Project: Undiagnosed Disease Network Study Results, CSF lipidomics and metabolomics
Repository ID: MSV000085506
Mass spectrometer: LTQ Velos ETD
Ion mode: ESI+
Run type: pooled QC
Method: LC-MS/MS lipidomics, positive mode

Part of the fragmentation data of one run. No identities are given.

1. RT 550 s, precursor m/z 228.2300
83.067 | 4.7
88.110 | 18.7
144.157 | 4.1
175.149 | 29.2
193.170 | 96.7
200.160 | 4.8
210.183 | 24.0
211.166 | 100.0

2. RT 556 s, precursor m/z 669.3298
165.031 | 6.6
195.042 | 100.0
229.099 | 9.4
245.094 | 9.4
307.110 | 4.9
313.120 | 4.6
363.172 | 15.2
369.215 | 27.6
385.214 | 19.7
501.144 | 4.5
557.207 | 50.7
613.269 | 50.5
669.329 | 13.6

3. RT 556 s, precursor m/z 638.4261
165.031 | 15.9
241.062 | 6.2
297.125 | 7.5
298.129 | 4.8
353.188 | 52.0
354.191 | 66.6
525.221 | 6.3
526.224 | 21.6
581.283 | 11.1
582.199 | 4.8
582.285 | 100.0

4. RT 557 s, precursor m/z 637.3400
165.031 | 3.2
297.125 | 3.6
353.188 | 44.0
525.223 | 9.1
581.207 | 4.5
581.283 | 59.8
637.342 | 100.0

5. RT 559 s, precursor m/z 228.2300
97.133 | 10.1
102.133 | 12.2
142.188 | 4.1
158.178 | 5.3
168.006 | 6.8
169.029 | 6.3
170.172 | 5.1
175.200 | 25.8
187.047 | 6.0
193.128 | 72.2
210.139 | 16.4
211.179 | 100.0

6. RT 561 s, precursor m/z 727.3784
184.073 | 8.1
229.099 | 18.0
239.083 | 4.2
245.093 | 17.2
285.160 | 6.4
369.218 | 100.0
385.213 | 81.2
557.202 | 4.1
613.262 | 5.4
669.370 | 61.0

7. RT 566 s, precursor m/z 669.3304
165.031 | 6.6
181.026 | 7.2
195.042 | 100.0
245.094 | 6.3
283.109 | 4.2
307.109 | 4.2
313.120 | 10.3
363.172 | 13.9
369.184 | 38.0
385.214 | 8.1
501.144 | 5.5
557.206 | 62.0
613.268 | 67.9
669.331 | 23.7

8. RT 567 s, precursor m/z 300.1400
240.099 | 6.3
282.287 | 23.9
283.255 | 100.0
300.139 | 60.3

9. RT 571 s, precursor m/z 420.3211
181.075 | 19.9
278.263 | 19.8
335.255 | 19.1
335.955 | 17.3
360.118 | 24.8
361.120 | 39.5
362.094 | 37.4
363.270 | 21.5
379.299 | 19.4
384.344 | 28.9
401.265 | 59.7
402.387 | 64.2
403.337 | 100.0
411.800 | 21.8

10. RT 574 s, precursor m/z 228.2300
111.091 | 8.2
130.124 | 6.6
149.151 | 4.0
170.025 | 8.4
175.226 | 27.1
182.215 | 4.9
193.178 | 93.0
210.224 | 23.3
211.224 | 100.0

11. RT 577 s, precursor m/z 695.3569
184.020 | 100.0
185.076 | 6.6
457.220 | 7.9
577.289 | 4.3
620.838 | 6.5
621.529 | 7.1
632.334 | 4.5
635.295 | 12.0
637.208 | 34.6
659.045 | 10.8
677.484 | 30.7
678.535 | 7.1
689.288 | 4.3

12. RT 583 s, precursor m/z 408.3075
94.026 | 4.6
150.089 | 5.5
164.105 | 6.3
178.120 | 7.2
192.136 | 5.0
206.152 | 6.9
221.175 | 5.1
248.162 | 43.5
249.165 | 44.0
250.178 | 50.8
266.173 | 83.5
267.176 | 100.0
268.178 | 12.0
390.297 | 8.0

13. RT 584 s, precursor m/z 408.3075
220.151 | 18.2
221.129 | 94.1
222.122 | 20.5
248.167 | 11.4
249.143 | 34.7
250.136 | 100.0
266.151 | 79.1
267.134 | 9.7
294.125 | 4.6
334.256 | 7.4
362.261 | 66.6
406.250 | 22.0

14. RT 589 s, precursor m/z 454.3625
173.200 | 21.7
228.238 | 17.9
244.128 | 83.3
267.158 | 21.5
312.237 | 43.5
324.304 | 18.7
394.130 | 29.4
395.104 | 22.8
396.058 | 30.9
411.905 | 30.5
418.322 | 16.1
436.385 | 65.8
437.359 | 100.0
445.886 | 20.1

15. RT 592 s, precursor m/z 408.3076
94.026 | 14.1
136.073 | 6.6
150.089 | 8.8
164.105 | 8.2
178.120 | 13.4
192.136 | 6.1
206.151 | 15.2
221.176 | 18.3
248.162 | 35.3
249.166 | 22.3
250.178 | 100.0
266.173 | 62.1
267.176 | 48.8
268.178 | 7.6

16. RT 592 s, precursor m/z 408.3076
220.199 | 15.8
221.132 | 95.8
222.152 | 19.6
248.195 | 9.4
249.196 | 32.7
250.171 | 100.0
266.139 | 69.3
267.251 | 4.9
294.031 | 5.5
334.364 | 7.5
362.268 | 61.8
390.286 | 5.4
406.264 | 21.0

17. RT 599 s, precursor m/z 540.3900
104.107 | 43.5
105.110 | 13.0
184.073 | 100.0
185.077 | 38.4
186.077 | 23.6
522.383 | 11.4
540.393 | 28.8

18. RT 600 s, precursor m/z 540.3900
184.093 | 34.0
185.067 | 11.8
186.127 | 5.4
521.461 | 73.9
522.411 | 100.0

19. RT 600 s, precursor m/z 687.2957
198.992 | 20.3
331.086 | 24.6
387.149 | 67.9
519.110 | 15.0
575.172 | 79.1
631.235 | 100.0
632.241 | 5.2
687.297 | 22.2

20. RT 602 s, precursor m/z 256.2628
88.076 | 7.0
97.115 | 6.7
111.119 | 11.3
125.091 | 5.6
143.157 | 5.0
169.083 | 5.4
183.191 | 6.0
203.197 | 48.9
221.174 | 100.0
238.189 | 20.4
239.139 | 93.4
256.259 | 60.4

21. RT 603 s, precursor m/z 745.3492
560.410 | 7.3
661.347 | 6.4
685.891 | 8.1
687.239 | 95.6
688.260 | 100.0
689.289 | 9.6
690.309 | 4.7
710.242 | 22.5
728.501 | 16.7
729.529 | 14.8

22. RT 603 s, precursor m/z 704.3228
355.978 | 4.4
561.361 | 10.5
569.065 | 8.9
648.317 | 10.8
686.729 | 12.5
687.331 | 100.0
695.282 | 78.9
696.066 | 21.7

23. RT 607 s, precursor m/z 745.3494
184.049 | 13.3
660.230 | 9.9
685.459 | 14.8
686.702 | 16.9
687.314 | 100.0
688.283 | 5.2
689.282 | 10.5
700.818 | 5.4
726.428 | 4.5
727.456 | 71.0
728.544 | 34.8

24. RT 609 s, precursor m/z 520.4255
429.735 | 6.5
433.811 | 4.8
459.430 | 5.1
460.467 | 13.8
461.267 | 100.0
462.428 | 23.9
484.099 | 4.5
490.455 | 4.2
502.310 | 34.4
503.270 | 88.2
511.290 | 5.0

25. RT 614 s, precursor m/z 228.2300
175.208 | 44.5
193.200 | 100.0
211.187 | 99.0

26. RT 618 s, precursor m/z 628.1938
184.056 | 41.0
223.053 | 14.0
371.126 | 20.3
383.387 | 9.1
415.229 | 27.8
543.131 | 12.2
568.463 | 16.1
570.096 | 22.4
571.185 | 9.8
592.384 | 8.8
593.290 | 8.5
596.462 | 11.0
610.361 | 33.9
611.474 | 100.0

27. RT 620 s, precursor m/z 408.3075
220.115 | 30.9
221.163 | 91.6
222.193 | 22.2
249.172 | 39.4
250.142 | 91.0
266.243 | 54.1
294.206 | 20.6
295.139 | 10.9
334.365 | 16.0
348.246 | 8.4
362.352 | 100.0
390.308 | 14.2
391.188 | 13.4
408.305 | 11.0

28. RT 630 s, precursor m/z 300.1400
106.001 | 7.9
145.077 | 7.3
176.193 | 7.7
186.982 | 11.5
215.118 | 19.0
240.052 | 18.9
245.202 | 16.5
257.173 | 6.5
258.785 | 20.1
264.108 | 8.4
269.258 | 6.2
282.162 | 42.0
283.218 | 100.0
285.098 | 14.4

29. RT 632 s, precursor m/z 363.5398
90.126 | 100.0
178.169 | 14.5
357.248 | 14.6

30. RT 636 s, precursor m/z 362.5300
90.126 | 53.4
121.044 | 19.6
133.064 | 50.4
148.152 | 22.4
167.173 | 18.6
204.941 | 31.3
211.075 | 32.1
212.080 | 55.9
250.061 | 34.9
264.179 | 23.9
290.163 | 22.3
306.126 | 100.0
345.403 | 28.9
345.426 | 24.9

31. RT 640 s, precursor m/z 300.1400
215.079 | 3.5
225.090 | 4.0
240.067 | 6.1
240.987 | 4.1
242.142 | 5.7
254.839 | 3.7
257.210 | 4.1
258.156 | 3.2
282.344 | 16.8
283.194 | 70.9
300.138 | 100.0

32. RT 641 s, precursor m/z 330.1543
297.347 | 6.4
298.283 | 100.0

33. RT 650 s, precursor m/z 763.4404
292.319 | 4.3
339.857 | 4.4
349.711 | 4.2
378.252 | 4.3
439.130 | 7.7
492.774 | 4.4
495.191 | 11.0
495.559 | 3.8
560.330 | 4.3
576.624 | 4.8
579.380 | 7.9
682.396 | 4.6
761.912 | 8.2
763.438 | 100.0

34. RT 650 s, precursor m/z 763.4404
219.183 | 12.2
350.296 | 6.6
363.447 | 6.3
553.239 | 20.2
675.696 | 8.1
678.021 | 16.2
683.702 | 10.8
700.517 | 6.0
703.610 | 22.4
705.273 | 100.0
706.031 | 39.7
727.639 | 6.3
744.886 | 17.8
746.083 | 40.4

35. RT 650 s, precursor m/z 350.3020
115.135 | 1.3
143.144 | 1.8
144.172 | 1.6
171.136 | 30.8
218.116 | 27.1
350.306 | 100.0

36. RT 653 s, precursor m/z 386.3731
175.083 | 19.8
184.119 | 26.4
213.086 | 19.2
283.296 | 23.9
326.083 | 39.5
329.273 | 53.0
330.301 | 23.6
331.061 | 18.5
350.318 | 90.6
351.322 | 32.1
358.195 | 19.2
368.313 | 99.9
369.205 | 100.0
382.357 | 23.0

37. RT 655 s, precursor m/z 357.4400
356.292 | 2.9
356.351 | 1.2
356.433 | 11.2
357.146 | 4.4
357.272 | 0.7
357.302 | 1.6
357.327 | 0.5
357.349 | 0.7
357.439 | 100.0

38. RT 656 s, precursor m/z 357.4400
255.310 | 42.7
265.308 | 53.8
268.998 | 20.9
282.888 | 22.6
287.197 | 16.8
297.164 | 18.2
300.281 | 19.3
301.307 | 28.8
321.393 | 19.1
339.311 | 100.0
340.151 | 16.1

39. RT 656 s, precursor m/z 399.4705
115.072 | 100.0
146.093 | 13.5
147.096 | 5.9
172.132 | 5.5
199.073 | 23.5
213.054 | 35.5
214.058 | 5.8
339.288 | 4.4

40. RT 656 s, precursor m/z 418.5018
358.445 | 100.0
376.456 | 17.4
377.458 | 5.0

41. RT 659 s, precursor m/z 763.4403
165.883 | 2.4
388.347 | 2.3
495.188 | 3.5
674.714 | 2.5
709.006 | 2.6
763.438 | 100.0

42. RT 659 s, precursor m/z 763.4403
368.738 | 9.0
422.489 | 11.9
444.482 | 7.7
604.031 | 8.5
645.315 | 11.2
678.224 | 13.5
702.808 | 10.9
704.815 | 51.6
705.760 | 100.0
706.478 | 8.3
734.903 | 8.9
745.122 | 21.6
746.056 | 21.2
746.734 | 28.9

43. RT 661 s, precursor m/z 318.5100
77.092 | 7.9
104.117 | 4.8
110.111 | 16.7
111.136 | 100.0
124.146 | 11.6
127.148 | 49.7
128.122 | 7.6
156.104 | 4.4
175.222 | 26.5
198.222 | 5.7
207.258 | 10.3
214.236 | 4.1
224.242 | 6.3
316.013 | 7.9

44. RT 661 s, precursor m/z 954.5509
134.090 | 48.8
135.096 | 25.5
163.117 | 61.5
164.123 | 100.0
373.314 | 35.1
374.321 | 55.9
378.202 | 15.6
440.134 | 16.9
474.261 | 20.9
495.190 | 27.0
496.197 | 35.2
648.402 | 31.4
649.409 | 21.0
686.300 | 62.7

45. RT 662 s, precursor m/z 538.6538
131.112 | 5.3
132.096 | 40.0
132.118 | 30.5
146.111 | 56.8
206.155 | 100.0
238.181 | 11.6

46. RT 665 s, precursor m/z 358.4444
357.435 | 24.2
358.150 | 1.4
358.187 | 2.2
358.229 | 0.5
358.291 | 0.6
358.310 | 0.6
358.336 | 0.6
358.359 | 2.5
358.445 | 100.0

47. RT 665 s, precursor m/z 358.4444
80.102 | 7.5
165.178 | 8.6
225.980 | 12.7
258.292 | 11.4
266.193 | 27.7
298.088 | 12.4
299.374 | 12.9
312.322 | 16.7
322.979 | 8.1
330.332 | 12.9
331.189 | 7.8
340.286 | 100.0
341.230 | 65.6
344.062 | 8.0

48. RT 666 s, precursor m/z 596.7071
277.814 | 4.5
475.370 | 4.4
511.251 | 4.2
537.744 | 8.3
538.674 | 100.0
561.318 | 4.8
578.443 | 7.8
579.397 | 9.2

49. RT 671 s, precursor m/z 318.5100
111.088 | 100.0
120.058 | 5.4
127.136 | 45.3
128.148 | 9.2
140.028 | 5.6
144.175 | 5.1
149.182 | 10.2
156.173 | 5.1
284.692 | 10.9
289.883 | 5.7

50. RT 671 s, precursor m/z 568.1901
115.094 | 9.9
156.139 | 14.1
174.149 | 100.0
190.086 | 33.9
223.063 | 34.7
237.079 | 47.8
249.158 | 19.2
268.174 | 13.3
279.815 | 9.8
281.052 | 49.5
299.062 | 14.5
312.300 | 14.1
355.070 | 52.6
415.045 | 11.9

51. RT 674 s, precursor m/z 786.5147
374.182 | 20.8
435.320 | 6.0
468.140 | 5.9
533.120 | 100.0
568.332 | 4.5
701.283 | 6.2
728.485 | 11.7
729.509 | 6.2
768.507 | 7.7
769.447 | 12.9

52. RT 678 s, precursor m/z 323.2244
136.150 | 5.4
169.135 | 8.7
181.173 | 4.6
211.234 | 4.6
249.105 | 10.1
263.075 | 19.3
265.109 | 11.8
266.032 | 8.5
281.143 | 8.9
287.294 | 18.9
304.269 | 6.8
305.258 | 100.0
306.246 | 16.3
313.852 | 6.7

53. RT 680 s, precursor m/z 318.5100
80.078 | 4.5
111.153 | 100.0
143.181 | 21.7
166.137 | 7.8
205.175 | 6.3
286.824 | 4.4
297.312 | 4.7
300.254 | 12.6

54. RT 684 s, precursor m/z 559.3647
240.760 | 11.3
417.205 | 11.1
443.114 | 14.7
474.211 | 25.9
499.236 | 29.8
500.485 | 15.1
501.256 | 35.5
503.295 | 90.7
522.949 | 19.7
523.677 | 12.9
540.397 | 17.5
541.444 | 100.0
542.437 | 54.3
550.519 | 21.8

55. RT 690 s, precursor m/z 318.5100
79.100 | 7.8
95.108 | 100.0
110.091 | 13.5
111.094 | 82.1
139.973 | 7.5
156.191 | 10.7
194.232 | 4.6
198.142 | 6.1
204.222 | 6.4
206.245 | 12.6
300.253 | 12.0

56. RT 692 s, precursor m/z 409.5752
108.082 | 7.5
109.075 | 100.0
376.668 | 42.3

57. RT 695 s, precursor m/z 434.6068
134.134 | 100.0

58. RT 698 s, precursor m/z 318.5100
96.134 | 7.7
111.017 | 100.0
111.996 | 7.2
175.206 | 5.7
315.720 | 5.5

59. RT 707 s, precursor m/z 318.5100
112.136 | 26.6
126.143 | 29.4
127.172 | 100.0
134.137 | 11.0
149.148 | 16.6
177.196 | 14.1
180.838 | 9.2
232.127 | 11.4
249.242 | 9.3
262.705 | 8.9
270.170 | 18.3
290.194 | 8.5
300.205 | 37.2

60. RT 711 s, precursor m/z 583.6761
219.221 | 34.7
413.297 | 43.0
493.583 | 21.3
498.310 | 17.7
523.190 | 19.6
523.943 | 15.4
524.824 | 33.8
525.702 | 100.0
527.263 | 13.5
547.079 | 40.5
548.067 | 18.6
565.123 | 43.2
566.023 | 12.5
566.702 | 24.1

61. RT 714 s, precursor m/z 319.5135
95.116 | 18.6
111.105 | 6.9
121.138 | 5.6
135.140 | 8.4
137.139 | 7.1
149.064 | 5.2
151.183 | 9.3
175.187 | 6.6
179.181 | 4.3
191.246 | 6.1
205.246 | 4.7
263.231 | 4.8
301.251 | 100.0

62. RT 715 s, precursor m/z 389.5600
89.092 | 100.0
90.084 | 4.5

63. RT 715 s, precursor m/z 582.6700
413.376 | 13.2
497.536 | 34.0
498.350 | 13.2
522.178 | 22.0
523.182 | 27.0
524.378 | 37.7
525.129 | 29.5
526.183 | 25.6
527.262 | 14.7
539.196 | 11.8
545.139 | 12.7
547.403 | 30.7
564.297 | 28.5
565.429 | 100.0

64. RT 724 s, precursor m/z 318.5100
81.091 | 14.3
95.099 | 18.8
109.083 | 20.0
123.109 | 17.3
135.095 | 11.9
137.088 | 13.0
149.170 | 10.1
165.195 | 10.1
205.182 | 9.4
221.242 | 8.8
235.278 | 10.5
249.203 | 11.7
263.237 | 14.1
301.268 | 100.0

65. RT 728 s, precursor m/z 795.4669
127.015 | 14.2
227.068 | 27.3
245.094 | 11.2
281.247 | 12.3
311.258 | 45.6
312.261 | 4.2
401.208 | 22.7
437.266 | 100.0
438.270 | 12.3
527.216 | 6.4
611.406 | 86.8
612.410 | 18.7

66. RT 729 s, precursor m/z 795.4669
437.250 | 17.8
611.392 | 20.3
737.335 | 100.0

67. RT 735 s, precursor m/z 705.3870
405.203 | 100.0
495.139 | 17.8
649.254 | 17.7

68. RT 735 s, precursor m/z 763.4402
184.069 | 4.0
185.086 | 4.2
228.142 | 3.4
325.224 | 3.5
352.949 | 3.7
402.795 | 4.1
405.236 | 4.5
439.126 | 5.6
495.176 | 4.3
587.920 | 3.6
650.272 | 3.8
658.792 | 4.1
672.799 | 4.4
763.437 | 100.0

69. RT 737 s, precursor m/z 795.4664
127.015 | 11.2
227.068 | 24.3
245.093 | 8.1
281.247 | 8.8
311.258 | 45.6
401.208 | 17.5
437.266 | 100.0
527.225 | 4.3
611.407 | 86.3

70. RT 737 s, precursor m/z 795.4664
437.227 | 17.2
611.395 | 15.9
737.384 | 100.0

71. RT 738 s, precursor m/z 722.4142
110.041 | 29.7
110.080 | 27.0
114.941 | 25.0
120.046 | 24.3
133.086 | 100.0
165.092 | 36.5
184.072 | 34.0
228.780 | 28.3
286.908 | 28.3
291.232 | 75.9
354.254 | 24.7
367.333 | 30.9
601.703 | 25.7
707.612 | 29.0

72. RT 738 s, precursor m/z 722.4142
664.418 | 5.0
704.662 | 10.6
705.361 | 100.0
722.408 | 28.1

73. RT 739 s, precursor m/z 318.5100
76.066 | 31.3
94.063 | 33.2
99.083 | 22.8
110.106 | 23.4
127.107 | 74.9
132.950 | 26.9
134.123 | 33.2
206.264 | 52.2
239.292 | 76.4
255.212 | 100.0
260.996 | 26.9
272.227 | 37.6
300.232 | 66.4
301.211 | 84.4

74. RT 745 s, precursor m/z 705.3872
405.260 | 100.0
495.177 | 16.1
649.338 | 16.8

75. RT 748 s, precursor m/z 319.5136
109.047 | 12.6
111.114 | 7.9
121.118 | 5.0
123.065 | 5.9
127.147 | 5.0
135.151 | 9.6
149.130 | 6.1
165.178 | 7.4
205.147 | 5.8
219.227 | 6.0
221.184 | 9.5
235.222 | 5.1
263.240 | 4.7
301.254 | 100.0

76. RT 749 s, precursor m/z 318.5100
95.089 | 100.0
108.146 | 30.3
143.095 | 18.2
239.234 | 21.8
259.029 | 8.2
260.018 | 8.0
261.166 | 7.6
263.218 | 7.7
274.100 | 7.4
276.051 | 12.3
282.191 | 8.9
283.004 | 7.9
300.087 | 11.9
301.220 | 25.5

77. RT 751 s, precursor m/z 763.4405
195.042 | 21.8
405.239 | 100.0
406.242 | 7.6
439.128 | 33.2
495.190 | 46.3
705.385 | 6.9
763.436 | 43.9

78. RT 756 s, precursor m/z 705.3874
405.187 | 100.0
495.125 | 17.2
649.266 | 17.5

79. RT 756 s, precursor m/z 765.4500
152.143 | 28.0
195.042 | 39.9
299.765 | 25.8
405.239 | 63.3
406.244 | 98.2
407.250 | 29.5
440.133 | 93.1
441.132 | 41.3
459.121 | 27.7
496.194 | 78.5
638.602 | 100.0
639.607 | 50.6
700.577 | 26.5
712.214 | 25.8

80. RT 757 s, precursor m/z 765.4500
496.242 | 6.8
638.625 | 43.9
639.633 | 21.4
705.476 | 9.4
706.425 | 65.2
707.392 | 100.0

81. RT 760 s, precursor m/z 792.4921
405.333 | 4.1
705.335 | 100.0
706.871 | 6.0
732.449 | 5.5
734.179 | 6.2
774.675 | 5.5

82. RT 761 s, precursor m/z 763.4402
111.852 | 5.2
134.960 | 5.0
195.042 | 19.1
252.203 | 6.3
289.348 | 5.2
335.848 | 5.4
405.240 | 100.0
439.127 | 35.4
441.089 | 5.4
495.189 | 51.0
526.567 | 5.3
553.658 | 5.9
669.003 | 6.2
763.436 | 28.8

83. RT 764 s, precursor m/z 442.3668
306.224 | 13.9
309.310 | 19.6
357.151 | 100.0
358.084 | 33.1
368.705 | 14.2
369.308 | 29.2
382.126 | 55.5
382.983 | 26.9
384.416 | 37.6
385.150 | 67.7
400.407 | 14.5
424.174 | 47.6
425.273 | 41.6
433.922 | 20.7

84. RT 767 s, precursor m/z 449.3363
141.110 | 40.6
142.135 | 38.2
143.128 | 29.2
169.086 | 93.0
289.291 | 30.6
290.163 | 57.3
291.231 | 57.0
389.186 | 50.0
390.412 | 36.5
391.297 | 38.4
406.934 | 20.1
413.079 | 31.9
431.422 | 100.0
432.523 | 86.0

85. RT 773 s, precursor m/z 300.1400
127.133 | 17.3
168.084 | 14.5
205.261 | 12.9
226.270 | 5.6
240.869 | 22.1
244.245 | 8.0
256.242 | 5.6
256.992 | 10.7
265.276 | 9.2
267.296 | 15.3
276.886 | 6.6
281.296 | 6.7
282.222 | 47.8
283.226 | 100.0

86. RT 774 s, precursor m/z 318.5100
79.091 | 31.6
134.083 | 45.9
157.098 | 26.8
207.229 | 67.1
222.273 | 37.9
228.222 | 28.0
240.160 | 25.4
257.970 | 34.2
259.151 | 21.6
259.994 | 48.0
276.251 | 25.0
281.064 | 21.0
300.298 | 100.0
301.230 | 33.3

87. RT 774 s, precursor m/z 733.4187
181.026 | 12.6
313.120 | 23.4
369.182 | 24.5
419.255 | 24.4
439.128 | 63.5
495.190 | 63.6
607.411 | 100.0

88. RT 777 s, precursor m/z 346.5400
108.127 | 21.7
121.144 | 16.6
139.185 | 26.2
185.900 | 15.1
216.012 | 15.6
246.261 | 15.1
247.752 | 20.5
261.286 | 25.4
276.326 | 14.8
306.791 | 13.7
310.974 | 33.8
316.093 | 17.2
328.271 | 100.0
329.233 | 46.4

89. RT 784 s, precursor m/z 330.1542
83.086 | 2.5
130.129 | 3.4
145.166 | 5.1
186.030 | 16.0
207.077 | 5.3
238.147 | 2.8
258.081 | 3.0
268.301 | 10.1
270.131 | 24.8
272.095 | 3.4
294.251 | 4.1
312.250 | 11.5
313.255 | 10.0
330.153 | 100.0

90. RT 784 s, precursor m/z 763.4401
181.024 | 4.1
313.120 | 5.6
369.183 | 7.0
391.223 | 8.6
439.129 | 37.1
495.190 | 75.3
579.380 | 100.0
705.393 | 15.4
763.435 | 13.5

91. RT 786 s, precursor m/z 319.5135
109.136 | 8.4
121.071 | 7.5
123.026 | 8.6
133.036 | 5.2
135.130 | 5.7
149.039 | 7.5
163.185 | 8.5
193.140 | 7.2
221.274 | 8.0
235.107 | 7.4
249.290 | 10.5
263.187 | 5.5
301.222 | 100.0
302.211 | 5.1
